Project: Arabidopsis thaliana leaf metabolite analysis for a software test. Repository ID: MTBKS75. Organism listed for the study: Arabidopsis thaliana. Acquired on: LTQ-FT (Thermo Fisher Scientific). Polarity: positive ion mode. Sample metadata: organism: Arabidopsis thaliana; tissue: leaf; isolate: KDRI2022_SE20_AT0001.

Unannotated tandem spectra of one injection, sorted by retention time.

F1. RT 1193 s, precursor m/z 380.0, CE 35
m/e:
311.9
relative abundance:
100.0

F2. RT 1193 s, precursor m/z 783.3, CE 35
m/e:
273.2 541.2 559.2 585.1 602.5 603.1 764.7 765.3
relative abundance:
5.6 2.5 10.9 100.0 5.7 28.3 3.7 43.3

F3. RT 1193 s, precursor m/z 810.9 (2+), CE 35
m/e:
666.0 671.0 679.8 680.4 722.5 727.7 728.5 736.3 736.9 787.9 788.6 792.7 793.5 801.7 994.5 1065.5 1066.5 1164.6 1165.6 1166.6 1221.5 1222.5
relative abundance:
19.4 4.1 45.8 37.6 17.3 8.5 3.8 100.0 70.6 17.1 14.1 3.8 9.9 3.3 5.1 12.3 5.0 24.6 14.9 4.2 10.0 6.6

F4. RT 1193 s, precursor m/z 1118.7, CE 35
m/e:
330.1 398.0 543.3 566.2 624.3 701.5 770.5 792.1 813.7 924.3 940.3 956.5 957.3 974.3 984.2 1030.3 1054.4 1073.8 1080.6 1082.3 1093.3 1100.3
relative abundance:
8.3 6.4 7.7 12.4 8.4 7.9 9.0 10.7 7.7 5.6 15.7 29.1 21.9 100.0 9.6 37.7 12.0 27.0 22.3 3.9 4.9 22.1

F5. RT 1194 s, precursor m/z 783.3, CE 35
m/e:
273.1 559.2 585.1 603.0 739.0 765.1
relative abundance:
4.6 11.8 100.0 35.9 2.3 41.7

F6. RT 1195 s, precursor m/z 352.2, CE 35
m/e:
105.1 127.1 231.0 248.9 284.0 299.0
relative abundance:
8.1 2.0 9.1 100.0 12.4 3.4

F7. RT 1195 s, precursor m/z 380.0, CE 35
m/e:
311.9
relative abundance:
100.0

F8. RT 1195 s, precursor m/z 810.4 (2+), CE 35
m/e:
308.3 456.2 666.1 680.0 681.0 722.7 727.5 736.3 736.9 788.0 788.9 793.2 793.9 801.5 994.5 1065.4 1066.5 1164.5 1165.5 1166.6 1221.5 1222.5
relative abundance:
4.3 3.3 21.6 77.1 9.1 21.8 8.2 100.0 65.6 30.1 5.1 13.5 4.6 4.9 6.8 12.0 4.2 24.1 14.5 3.5 8.6 6.8

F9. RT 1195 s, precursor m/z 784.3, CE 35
m/e:
273.1 542.3 559.2 560.2 585.1 586.1 603.3 604.1 621.5 740.0 765.1 766.2
relative abundance:
4.2 2.4 4.3 6.0 33.7 100.0 18.0 27.3 2.3 3.4 7.1 58.3

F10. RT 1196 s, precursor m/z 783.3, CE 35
m/e:
273.1 541.2 559.1 567.3 585.1 602.5 603.1 738.9 764.7 765.3
relative abundance:
5.2 3.1 12.2 2.2 100.0 4.8 29.5 2.9 4.1 47.4

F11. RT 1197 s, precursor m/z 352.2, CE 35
m/e:
105.1 127.2 230.5 231.1 248.9 284.1 299.2 334.1
relative abundance:
8.0 2.0 3.5 8.7 100.0 11.7 2.9 2.4

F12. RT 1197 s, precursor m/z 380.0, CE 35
m/e:
309.9 311.2 312.0
relative abundance:
2.7 20.4 100.0

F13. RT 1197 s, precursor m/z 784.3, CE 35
m/e:
273.2 542.2 559.0 560.3 568.2 585.3 586.2 603.3 604.2 622.3 740.0 765.4 766.2
relative abundance:
5.6 2.5 2.4 14.5 3.2 31.5 100.0 14.0 27.2 3.5 2.9 9.8 54.2

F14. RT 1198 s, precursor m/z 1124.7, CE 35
m/e:
994.7 995.6 1038.7 1065.6 1066.6 1096.6 1105.7 1106.7
relative abundance:
4.1 6.9 3.4 42.3 100.0 3.7 12.0 21.6

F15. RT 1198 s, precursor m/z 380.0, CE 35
m/e:
311.9
relative abundance:
100.0

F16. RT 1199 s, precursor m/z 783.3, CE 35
m/e:
273.2 541.2 559.1 567.3 585.2 602.5 603.2 621.0 739.0 765.3
relative abundance:
3.8 3.4 10.5 2.6 100.0 3.3 31.2 4.3 3.9 45.8

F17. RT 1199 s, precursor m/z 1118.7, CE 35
m/e:
351.3 490.2 493.4 538.1 595.8 748.5 792.3 813.3 859.5 938.2 943.1 956.5 965.2 1001.4 1002.0 1047.0 1061.7 1072.5 1086.0 1093.5 1100.3 1101.1
relative abundance:
58.5 74.9 80.8 45.7 37.2 25.4 40.7 19.1 100.0 71.5 23.0 21.5 25.5 26.4 40.1 54.5 89.7 37.7 68.2 38.2 23.2 26.7

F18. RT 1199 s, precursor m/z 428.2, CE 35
m/e:
197.1 249.3 265.3 266.1 289.2 294.2 296.0 307.3 311.1 312.1 346.6 364.9 370.3 382.1 383.9 385.3 393.5 397.4 407.0 409.6 410.2 411.1
relative abundance:
13.7 11.5 46.4 42.7 15.3 14.4 19.3 9.4 12.9 11.0 14.6 100.0 23.2 32.0 10.4 10.1 9.8 21.1 9.7 18.7 60.9 10.9

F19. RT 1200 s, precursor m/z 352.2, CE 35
m/e:
105.2 153.2 165.3 177.1 190.1 195.2 230.3 231.1 248.3 249.0 255.1 262.1 266.2 281.1 284.1 298.5 299.2 306.0 316.9 333.3 334.2 335.0
relative abundance:
11.0 7.7 2.9 7.7 2.6 24.2 4.4 12.6 15.3 100.0 3.6 2.7 4.4 9.2 10.7 4.4 19.9 2.9 9.4 5.1 8.3 2.9

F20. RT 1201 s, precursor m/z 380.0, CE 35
m/e:
310.1 311.9
relative abundance:
2.2 100.0

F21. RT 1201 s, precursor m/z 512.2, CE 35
m/e:
245.1 365.1 383.0 437.2 494.1
relative abundance:
3.5 100.0 3.1 10.0 2.0

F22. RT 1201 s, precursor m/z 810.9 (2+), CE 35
m/e:
308.3 439.2 666.1 679.8 680.4 722.5 723.4 727.6 736.5 737.4 788.0 792.7 793.5 801.8 994.4 995.6 1065.4 1066.4 1164.5 1165.6 1221.5 1222.5
relative abundance:
2.3 2.6 16.3 34.1 26.1 13.2 2.3 4.6 100.0 10.9 19.8 3.7 8.4 4.2 2.8 2.6 8.1 3.4 17.4 11.1 5.7 3.4

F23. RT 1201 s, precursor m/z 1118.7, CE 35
m/e:
396.0 560.3 579.2 581.9 652.3 668.2 708.3 775.4 787.8 789.1 791.1 906.6 917.8 942.3 944.2 956.5 1010.9 1034.0 1055.4 1070.1 1096.1 1101.5
relative abundance:
50.0 32.3 26.1 20.9 45.1 42.0 21.2 23.7 78.5 35.4 35.8 71.6 39.5 100.0 21.0 41.9 27.6 50.7 28.9 43.1 32.9 24.8

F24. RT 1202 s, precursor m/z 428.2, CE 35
m/e:
222.9 265.2 266.3 294.0 307.0 328.6 330.4 361.9 365.0 382.1 383.1 384.2 396.3 397.9 400.1 401.1 404.3 409.2 410.2 411.1 411.8 415.7
relative abundance:
12.9 99.6 44.1 12.1 22.9 17.1 11.0 24.7 100.0 53.8 28.3 19.4 16.4 19.3 15.6 12.6 32.4 89.8 92.3 28.1 38.4 11.7

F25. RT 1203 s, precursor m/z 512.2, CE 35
m/e:
245.1 365.1 383.1 437.2
relative abundance:
3.3 100.0 2.8 7.8

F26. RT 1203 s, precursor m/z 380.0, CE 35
m/e:
310.0 311.9 355.3
relative abundance:
2.0 100.0 3.3

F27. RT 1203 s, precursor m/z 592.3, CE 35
m/e:
180.7 219.1 221.3 241.1 243.2 247.2 271.1 288.9 307.0 324.9 342.6 349.3 366.3 381.2 430.1 474.6 506.2 548.2 560.9 561.9 573.6 574.5
relative abundance:
18.4 6.0 7.9 6.7 2.9 15.5 29.7 53.4 41.6 100.0 2.3 3.4 4.5 5.6 12.0 2.6 2.6 6.1 4.0 2.9 4.3 3.2

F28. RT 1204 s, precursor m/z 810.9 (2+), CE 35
m/e:
308.2 456.2 666.0 680.0 681.0 722.6 728.0 736.4 737.1 788.0 788.8 792.8 793.5 801.6 994.5 1065.4 1066.4 1164.5 1165.5 1221.6 1222.6 1358.6
relative abundance:
4.7 2.9 19.4 71.1 6.1 20.8 7.3 100.0 61.1 24.3 4.2 6.2 10.8 5.1 7.1 14.3 5.0 25.9 12.8 10.6 4.8 3.4

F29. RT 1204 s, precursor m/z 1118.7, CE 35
m/e:
350.7 552.4 556.1 590.9 592.2 597.2 610.5 636.9 650.9 744.5 747.5 862.2 915.5 926.1 956.1 957.2 974.6 1056.4 1074.3 1086.4 1088.9 1100.3
relative abundance:
28.1 23.5 58.2 66.2 18.6 24.5 29.8 51.0 18.0 17.9 27.7 63.4 22.0 41.2 67.4 100.0 66.5 17.9 76.0 32.3 69.4 63.2

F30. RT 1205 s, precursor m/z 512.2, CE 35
m/e:
245.1 365.1 383.1 437.1 494.2
relative abundance:
2.6 100.0 2.5 8.9 2.0

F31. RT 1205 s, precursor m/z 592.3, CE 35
m/e:
180.3 181.0 217.2 219.2 221.2 241.2 245.1 247.2 271.1 288.9 306.5 307.2 325.0 342.7 368.2 380.2 430.2 431.1 495.6 531.3 548.4 574.1
relative abundance:
8.1 14.5 5.7 7.4 14.0 9.7 3.6 18.9 47.7 42.3 5.1 55.4 100.0 5.1 3.0 5.9 10.8 3.8 3.2 2.9 6.5 6.7

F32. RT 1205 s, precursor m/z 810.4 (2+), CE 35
m/e:
308.2 666.0 671.4 680.0 680.9 722.6 727.6 736.3 736.9 787.8 788.5 793.1 793.8 801.6 994.5 1065.4 1066.5 1164.5 1165.5 1166.6 1221.6 1222.5
relative abundance:
6.0 25.7 4.2 93.0 9.0 26.7 7.9 100.0 83.2 13.1 22.0 16.1 4.0 5.7 8.2 14.0 4.5 27.1 17.6 4.3 9.5 9.6

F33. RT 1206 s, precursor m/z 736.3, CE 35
m/e:
470.2 473.2 489.1 508.3 521.2 538.0 539.3 573.2 574.2 613.6 614.9 618.2 619.6 628.1 651.0 660.8 691.4 692.4 706.3 714.0 717.2 718.3
relative abundance:
40.1 28.4 36.2 25.9 38.2 83.2 70.2 43.5 38.6 28.4 55.7 32.8 48.8 24.4 78.8 24.3 32.8 57.4 43.1 32.3 35.5 100.0

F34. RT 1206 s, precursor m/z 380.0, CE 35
m/e:
310.1 311.2 312.0 355.1 355.8
relative abundance:
3.0 16.7 100.0 7.3 4.6

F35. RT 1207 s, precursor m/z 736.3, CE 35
m/e:
243.1 313.8 491.1 503.0 508.2 509.0 520.7 538.7 539.5 555.7 581.3 619.4 646.5 649.7 650.6 665.9 673.2 680.5 682.2 692.3 699.3 718.2
relative abundance:
22.9 20.7 33.6 19.6 22.1 24.8 69.0 100.0 38.5 18.8 21.6 17.3 26.8 18.0 25.8 18.9 22.9 28.5 17.6 19.2 17.2 63.4

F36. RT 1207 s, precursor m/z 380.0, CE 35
m/e:
311.9 355.3
relative abundance:
100.0 12.1

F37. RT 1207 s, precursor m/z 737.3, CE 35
m/e:
387.2 468.2 483.8 487.0 492.2 512.1 557.9 575.3 579.0 620.9 656.1 657.0 675.2 690.6 693.0 710.7 713.3 715.3 719.0 720.1 720.7 722.9
relative abundance:
67.9 13.3 31.4 17.8 11.1 14.7 14.7 40.4 14.6 80.2 41.0 48.6 21.1 22.2 21.7 16.3 16.1 14.1 100.0 30.8 14.8 15.3

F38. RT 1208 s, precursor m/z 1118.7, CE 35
m/e:
548.3 570.2 571.9 591.1 616.8 664.1 677.8 678.4 707.4 730.6 764.2 782.4 847.9 911.8 912.5 916.3 984.4 1002.0 1005.9 1052.2 1083.6 1085.0
relative abundance:
20.6 14.3 21.5 13.6 17.4 19.9 34.1 22.0 16.0 34.5 12.7 19.0 10.7 35.7 100.0 13.8 13.4 14.8 25.0 14.8 11.2 25.5

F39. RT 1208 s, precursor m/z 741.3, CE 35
m/e:
337.1 455.2 515.2 543.3 544.2 545.3 579.2 580.3 693.2 723.2
relative abundance:
2.7 6.1 4.4 4.9 10.5 4.7 100.0 6.0 7.1 3.2

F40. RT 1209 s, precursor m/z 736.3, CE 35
m/e:
298.4 335.2 345.2 397.0 414.3 464.5 490.8 495.1 502.8 508.1 520.4 521.4 537.4 539.1 574.2 615.3 621.4 692.3 700.4 717.3 718.2 722.5
relative abundance:
37.2 29.0 25.4 64.8 27.3 26.7 41.2 24.9 58.0 52.2 42.9 48.9 45.5 58.1 61.9 32.3 24.9 44.2 63.6 58.3 100.0 36.9

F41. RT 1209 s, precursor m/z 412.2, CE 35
m/e:
150.1 250.2 262.3 273.1 295.2 302.2 308.1 312.4 321.7 338.0 343.9 352.3 353.6 361.8 365.8 368.1 376.1 380.2 393.6 394.3 395.3 402.5
relative abundance:
5.0 22.6 4.6 4.8 4.7 7.4 6.1 6.2 4.6 24.8 85.9 4.3 9.0 5.6 14.9 10.7 5.5 7.5 6.7 100.0 5.4 6.2

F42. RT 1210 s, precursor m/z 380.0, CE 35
m/e:
311.9 355.3
relative abundance:
100.0 6.5

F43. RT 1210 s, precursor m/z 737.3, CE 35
m/e:
387.2 417.2 477.2 522.1 539.5 575.1 596.6 606.8 625.0 638.3 649.4 655.7 671.4 674.0 690.0 693.1 695.1 698.3 698.9 701.1 705.1 719.2
relative abundance:
28.4 18.4 21.9 17.3 28.8 51.4 34.3 21.8 25.8 49.0 28.4 43.5 19.9 34.1 17.9 98.1 16.8 20.1 22.4 53.2 21.0 100.0

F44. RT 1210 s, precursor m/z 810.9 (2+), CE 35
m/e:
308.1 666.0 680.0 680.8 722.5 727.7 736.6 788.0 789.0 792.7 793.3 794.3 801.6 994.4 995.4 1065.4 1066.4 1164.5 1165.6 1166.6 1221.6 1222.6
relative abundance:
2.8 10.5 51.4 6.2 12.5 3.8 100.0 15.2 3.0 2.1 5.3 2.1 3.1 4.5 2.3 5.6 4.4 15.1 7.9 2.2 6.9 4.7

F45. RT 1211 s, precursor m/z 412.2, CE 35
m/e:
206.3 241.7 250.1 264.2 267.4 272.7 281.0 298.3 307.0 316.8 331.0 343.9 352.4 354.1 363.0 376.6 381.3 382.3 394.2 395.0 403.0 412.0
relative abundance:
2.4 5.0 6.9 3.0 3.2 2.3 2.3 3.1 3.3 4.7 4.9 100.0 3.6 4.3 2.6 7.9 9.3 2.3 37.1 7.1 12.8 2.5

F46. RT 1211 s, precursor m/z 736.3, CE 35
m/e:
348.2 488.1 503.1 520.1 547.4 556.0 565.4 574.0 615.2 620.2 673.1 679.8 684.1 688.5 690.1 692.3 700.3 704.1 710.6 717.6 718.2 719.1
relative abundance:
23.4 22.9 25.8 23.6 45.7 26.0 22.5 38.9 25.4 32.0 44.5 37.1 39.6 62.4 25.4 28.4 100.0 29.0 47.7 27.5 90.6 52.9

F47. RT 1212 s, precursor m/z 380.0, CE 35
m/e:
311.9
relative abundance:
100.0

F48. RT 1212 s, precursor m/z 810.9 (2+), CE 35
m/e:
308.2 666.0 667.0 680.0 681.0 722.5 727.6 736.5 737.3 788.0 793.0 794.0 801.6 994.3 1065.4 1066.4 1164.5 1165.5 1221.6 1222.5
relative abundance:
2.1 11.7 2.0 56.5 3.2 12.6 5.6 100.0 9.0 16.6 9.5 3.6 2.9 3.7 8.2 3.6 17.9 11.0 7.6 3.3

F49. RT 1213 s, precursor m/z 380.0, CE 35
m/e:
311.9
relative abundance:
100.0

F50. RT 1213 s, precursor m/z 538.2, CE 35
m/e:
279.3 290.2 311.1 314.2 323.1 328.7 337.3 340.2 341.2 348.3 358.8 376.4 408.5 451.2 451.9 456.6 475.4 487.4 495.8 502.2 503.1 520.2
relative abundance:
12.8 20.3 25.5 8.3 38.5 8.0 11.6 13.3 29.6 10.3 11.3 19.3 7.9 12.0 8.9 11.8 7.8 19.4 14.6 70.3 100.0 60.5

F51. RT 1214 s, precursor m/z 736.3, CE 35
m/e:
391.2 397.0 457.2 488.2 508.8 521.0 539.1 558.3 607.4 614.7 615.5 635.4 643.2 665.8 673.2 677.0 679.9 689.8 691.7 718.0 718.9 719.6
relative abundance:
17.0 18.7 16.2 17.6 18.8 16.6 25.9 19.3 27.7 22.1 26.9 25.3 22.7 17.5 41.0 33.4 47.0 19.9 17.7 100.0 21.4 18.7

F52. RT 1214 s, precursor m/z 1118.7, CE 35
m/e:
385.3 460.1 556.2 601.3 760.2 776.4 909.2 920.2 932.1 938.5 939.7 1025.9 1042.1 1045.4 1100.3
relative abundance:
12.5 20.8 27.4 25.2 28.2 35.0 35.4 23.2 22.9 53.7 26.3 77.6 10.2 27.3 100.0

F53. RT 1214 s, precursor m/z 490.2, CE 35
m/e:
206.9 284.1 307.3 309.1 310.8 324.2 342.0 343.1 361.0 401.3 402.1 404.4 415.0 425.0 427.1 444.3 446.1 454.3 471.6 472.4 473.2 474.2
relative abundance:
6.5 3.1 3.0 5.0 3.3 6.8 8.6 8.1 30.2 7.7 46.2 4.3 3.9 6.4 39.4 3.2 100.0 8.2 11.0 32.7 3.3 3.0

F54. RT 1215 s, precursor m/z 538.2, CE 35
m/e:
193.2 279.3 284.1 311.1 320.0 323.2 340.9 359.0 389.3 428.2 476.1 487.9 490.2 495.4 502.7 520.0 520.9
relative abundance:
5.2 2.3 2.5 36.6 6.9 32.5 31.1 11.9 2.5 2.9 2.1 3.7 5.7 2.1 100.0 13.2 3.2

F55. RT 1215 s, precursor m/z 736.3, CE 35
m/e:
349.1 397.1 501.5 507.9 519.6 520.9 539.2 554.6 557.2 567.8 574.3 607.1 619.6 660.4 670.2 676.7 689.5 692.0 697.1 714.0 717.1 718.2
relative abundance:
28.1 32.3 37.3 33.0 35.2 66.2 30.8 29.1 61.4 49.1 52.8 27.5 27.5 43.3 47.1 34.3 36.3 32.1 35.8 27.6 42.5 100.0

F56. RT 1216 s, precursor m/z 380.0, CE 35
m/e:
311.9
relative abundance:
100.0

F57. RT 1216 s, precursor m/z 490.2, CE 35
m/e:
307.1 311.1 324.2 325.2 338.2 342.3 343.1 360.3 361.2 366.7 369.3 401.1 402.2 404.2 409.0 425.2 427.1 445.0 446.2 454.3 471.9 473.0
relative abundance:
4.0 5.5 8.4 5.1 3.8 7.8 9.9 9.6 16.5 3.8 5.5 3.7 57.1 13.4 5.6 9.4 41.8 7.0 100.0 5.6 24.7 6.8

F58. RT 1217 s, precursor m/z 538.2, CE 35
m/e:
161.2 175.3 193.2 229.5 251.3 283.1 287.3 311.2 323.2 329.0 340.9 358.2 358.8 452.1 453.3 472.7 494.0 502.3 503.0 508.2 519.8 520.8
relative abundance:
2.0 3.2 2.9 2.5 5.8 2.4 2.1 45.9 41.8 4.4 45.9 4.5 4.2 2.9 3.7 8.9 3.3 35.7 100.0 4.7 2.1 11.1

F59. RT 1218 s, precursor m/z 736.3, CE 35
m/e:
397.3 491.1 507.2 521.0 537.3 538.8 542.6 555.0 562.1 566.5 597.7 629.3 639.2 644.0 673.0 690.0 692.2 700.2 708.2 716.8 717.7 718.4
relative abundance:
43.0 16.6 26.3 19.4 76.3 68.2 100.0 17.2 26.1 19.3 19.4 19.9 18.9 17.7 19.0 28.2 18.4 45.2 16.2 27.5 26.7 23.9

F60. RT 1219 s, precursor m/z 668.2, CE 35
m/e:
207.2 273.3 310.2 319.2 325.0 355.2 402.1 472.3 474.6 478.2 488.1 495.2 504.6 519.7 535.4 552.2 600.5 605.4 624.1 639.9 650.2 651.3
relative abundance:
14.2 20.3 11.6 18.2 28.9 53.1 21.3 12.7 100.0 17.6 30.7 17.2 14.2 12.3 12.6 28.3 32.7 12.5 59.9 26.6 96.2 23.4

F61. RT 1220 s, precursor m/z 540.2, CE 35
m/e:
219.3 236.9 262.5 302.9 305.7 340.9 343.1 360.4 378.4 393.4 420.2 421.2 428.3 455.0 466.5 477.0 482.0 487.2 493.5 496.2 522.2 529.3
relative abundance:
100.0 16.8 25.0 11.4 19.6 14.7 29.3 24.2 12.0 20.3 12.7 30.1 13.4 13.8 28.2 13.3 12.4 14.1 89.7 27.5 59.3 17.8

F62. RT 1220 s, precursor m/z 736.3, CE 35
m/e:
379.0 427.4 461.4 473.8 474.9 503.4 520.1 521.0 531.5 537.3 542.0 542.7 554.0 561.2 572.3 574.1 615.1 679.9 692.2 700.2 704.2 718.0
relative abundance:
3.2 4.0 4.9 3.3 7.5 2.9 3.9 7.2 3.1 5.2 41.7 100.0 2.8 3.9 4.8 11.3 4.2 4.8 7.8 4.0 6.3 5.6

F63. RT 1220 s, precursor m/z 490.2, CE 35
m/e:
214.2 263.2 283.2 304.9 313.2 324.3 325.3 328.3 331.0 338.3 343.2 360.9 384.9 402.2 427.2 436.4 444.0 445.1 446.2 463.4 472.2 473.2
relative abundance:
9.5 7.2 8.9 10.9 7.6 7.8 9.3 12.5 6.7 7.2 11.7 27.7 8.3 39.9 100.0 9.0 11.4 14.3 69.7 9.7 59.5 21.3
